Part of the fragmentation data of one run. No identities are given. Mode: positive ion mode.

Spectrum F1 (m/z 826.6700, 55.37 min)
184.0286 21
627.5630 31
684.6768 8
685.6603 100

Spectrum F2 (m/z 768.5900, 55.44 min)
184.0272 27
627.5690 100
709.5594 11

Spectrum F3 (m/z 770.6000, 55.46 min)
184.0130 90
184.9283 4
378.2409 11
379.3304 7
392.2942 20
393.3535 5
627.6090 4
628.5825 7
629.5770 100
711.5899 62
727.5200 8
752.6009 7

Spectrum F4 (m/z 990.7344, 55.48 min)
371.3639 13
399.4355 19
408.2144 13
521.2338 15
540.6751 14
583.0425 15
608.1728 14
633.6431 13
648.8758 38
666.7659 42
668.9172 18
689.8818 49
691.8574 42
716.6813 15
717.9708 13
744.6008 12
766.5430 15
772.8397 14
773.4458 13
828.8139 12
837.5875 14
838.9276 20
844.6721 13
854.4299 44
872.8176 12
882.2972 16
901.7556 23
909.7369 18
930.7413 13
931.8947 15
937.9591 28
955.8180 21
972.7624 100
973.6512 100
979.7237 45
980.5275 38

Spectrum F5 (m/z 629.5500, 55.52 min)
201.1207 5
264.2426 17
267.2292 6
271.1884 15
289.2315 15
327.3344 5
341.2904 100
342.2938 38
343.2759 21
345.2507 46
361.2117 5
537.4827 5
555.5209 9
573.5434 8
610.6456 6
611.6151 26
612.6369 6

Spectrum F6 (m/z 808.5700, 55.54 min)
184.0021 28
392.2756 100
417.3275 47
420.2692 4
446.2961 7
628.6392 13
646.6672 5
667.6436 22
749.5500 20
790.6261 18

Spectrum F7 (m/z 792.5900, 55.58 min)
184.0008 89
184.9930 8
605.5768 6
606.5726 7
607.5839 49
612.6456 17
630.6215 6
651.5491 100
733.6095 7
749.6522 4
774.5049 4

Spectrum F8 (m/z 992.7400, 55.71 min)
341.2427 12
375.4245 21
412.1797 17
432.4027 24
484.4510 15
514.8366 13
562.5591 15
578.5133 10
629.8607 11
648.8585 21
649.6612 14
663.8299 25
668.8290 38
691.8175 26
708.3019 19
719.9222 18
731.5356 17
774.7455 15
792.1375 41
811.7720 14
828.7139 17
840.9712 26
842.3552 16
843.8406 10
856.6288 100
876.5897 15
882.1177 11
886.3159 62
907.6098 43
910.7531 12
932.8284 14
936.6104 15
940.2181 21
949.5746 27
974.9815 97
975.9145 75

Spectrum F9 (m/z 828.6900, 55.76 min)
184.0455 100
184.9978 13
628.6624 4
629.6142 33
643.6158 6
666.7042 59
687.6552 17
769.5767 9
785.6876 5
810.7587 33

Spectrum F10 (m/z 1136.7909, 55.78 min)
632.6748 33
650.7365 7
794.7537 7
956.7720 12
974.8133 7
1118.8218 100

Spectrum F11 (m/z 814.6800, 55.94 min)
184.0286 100
185.0159 9
629.6035 39
652.6741 4
673.6506 29
755.5887 4
796.7363 20

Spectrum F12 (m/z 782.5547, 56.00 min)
184.0322 53
363.2898 9
391.3163 14
392.3134 36
393.3105 5
420.3409 36
421.3219 4
599.5163 17
602.6306 9
641.6352 26
723.5359 100
764.6772 12

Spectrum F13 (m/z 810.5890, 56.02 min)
184.0427 96
184.9763 4
390.3221 7
392.2859 5
393.2891 6
420.3378 14
421.3466 21
422.3474 11
618.6516 6
625.5829 20
627.6009 15
629.6684 5
630.6857 82
632.6701 7
648.7016 35
669.6710 56
750.6451 24
751.6086 100
752.6311 6
792.7311 12
793.7017 5

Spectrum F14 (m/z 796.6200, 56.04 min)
184.0109 78
604.6942 6
616.6232 100
618.6701 10
634.6210 44
655.5823 65
737.5763 54
753.5694 4

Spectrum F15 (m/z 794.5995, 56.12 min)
184.0048 100
434.3230 11
653.6038 69
735.5815 26

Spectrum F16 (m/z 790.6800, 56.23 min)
184.0111 100
184.9989 13
605.5651 17
772.6927 7

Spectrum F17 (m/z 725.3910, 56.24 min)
333.3192 26
339.9962 20
351.3215 100
361.2448 10
362.2674 13
364.2495 37
365.2434 30
666.5266 17
669.5999 7
707.7632 28
708.4069 51

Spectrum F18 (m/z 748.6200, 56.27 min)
184.0485 100
184.9354 7
364.2690 19
385.3227 8
607.6440 18
730.6078 4

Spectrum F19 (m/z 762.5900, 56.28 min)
184.0289 100
184.9825 18
186.0032 6
577.5569 11

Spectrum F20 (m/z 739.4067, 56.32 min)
339.9833 17
347.3347 26
365.3506 100
721.7168 8
722.4004 41

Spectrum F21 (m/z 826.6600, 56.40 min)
184.0166 86
627.5625 100
685.6451 62
767.5419 7

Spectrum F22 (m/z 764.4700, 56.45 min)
184.0119 69
184.9928 18
186.0146 9
322.0113 22
322.9880 7
378.2635 5
389.4086 16
390.4127 45
407.4515 33
408.4136 100
579.5575 6
623.5281 25
640.6475 10
746.8093 11
747.4737 42

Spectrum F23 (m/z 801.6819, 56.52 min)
184.0415 100
185.0289 13
603.5889 4
661.7323 7
759.6172 6
784.7382 16

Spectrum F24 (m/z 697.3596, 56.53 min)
305.2554 17
311.3157 5
323.2752 92
339.9320 21
573.6004 7
599.5610 5
641.4883 20
678.8447 6
680.2471 100

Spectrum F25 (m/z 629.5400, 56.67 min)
264.2190 6
267.2844 6
271.2199 11
289.3106 7
341.2960 100
342.3011 38
343.3021 23
345.2667 24
519.5303 4
537.5273 15
555.4863 6
611.6180 14
612.5859 5

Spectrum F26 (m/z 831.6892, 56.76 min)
184.0264 100
669.7171 25
705.5424 5
772.6929 4
813.7174 35

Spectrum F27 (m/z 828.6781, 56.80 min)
184.0147 100
184.9524 5
629.5983 19
666.6627 12
687.6767 13
769.6371 7
810.7589 14

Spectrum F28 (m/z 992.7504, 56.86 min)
309.3811 4
650.8388 6
668.7359 100
830.7222 29
856.6629 6
974.8387 16
975.7883 12
985.5207 5

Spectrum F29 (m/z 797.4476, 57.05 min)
184.0270 33
423.4391 65
459.2446 6
656.6078 8
737.6089 14
738.6606 9
780.4267 100

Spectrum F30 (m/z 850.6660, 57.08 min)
184.0719 33
850.6680 100

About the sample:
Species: Homo sapiens
Instrument: LTQ Orbitrap Velos
Preparation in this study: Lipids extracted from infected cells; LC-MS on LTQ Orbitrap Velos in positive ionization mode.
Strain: 2B4
Dose: MOI 5
Time: 24 h post-infection
Treatment: icSARS-CoV infection
Material: cells
Method: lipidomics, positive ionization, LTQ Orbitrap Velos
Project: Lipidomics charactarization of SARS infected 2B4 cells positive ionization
